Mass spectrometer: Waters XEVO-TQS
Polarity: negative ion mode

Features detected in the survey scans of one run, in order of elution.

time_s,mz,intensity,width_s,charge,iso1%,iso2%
69,182.350,1.7e6,18,-,-,-
69,311.697,1.6e6,33,-,-,-
69,146.745,1.5e6,27,-,-,-
69,312.593,8.6e5,37,-,-,-
71,172.937,7.5e6,12,-,-,-
71,172.873,6.8e6,12,-,-,-
71,172.809,6.5e6,12,-,-,-
71,172.745,6.5e6,20,-,-,-
71,173.257,5.9e6,12,-,-,-
71,311.120,5.7e6,8,-,-,-
71,173.193,4.6e6,20,-,-,-
71,173.321,4.1e6,10,-,-,-
71,155.006,1.4e6,18,-,-,-
71,296.906,1.3e6,22,-,-,-
71,136.435,1.2e6,20,-,-,-
73,297.226,1.4e6,14,-,-,-
73,338.845,1.4e6,12,-,-,-
73,255.029,1.2e6,53,-,-,-
75,147.130,3.1e6,16,-,-,-
75,212.255,2.1e6,14,-,-,-
75,60.418,1.5e6,14,-,-,-
75,254.709,7.9e5,14,-,-,-
77,94.425,2.0e6,65,-,-,-
77,147.001,1.5e6,27,-,-,-
77,203.162,1.5e6,12,-,-,-
77,202.969,1.4e6,22,-,-,-
77,146.937,1.1e6,18,-,-,-
80,136.819,1.5e6,29,-,-,-
80,339.357,1.5e6,47,-,-,-
80,175.114,1.1e6,12,-,-,-
80,203.034,1.0e6,14,-,-,-
80,214.752,1.0e6,18,-,-,-
82,133.169,2.6e6,14,-,-,-
82,132.337,2.1e6,29,-,-,-
82,214.432,1.5e6,10,-,-,-
82,212.062,1.5e6,18,-,-,-
82,159.361,1.4e6,16,-,-,-
82,219.106,1.1e6,22,-,-,-
84,132.401,2.7e6,27,-,-,-
84,161.666,2.0e6,22,-,-,-
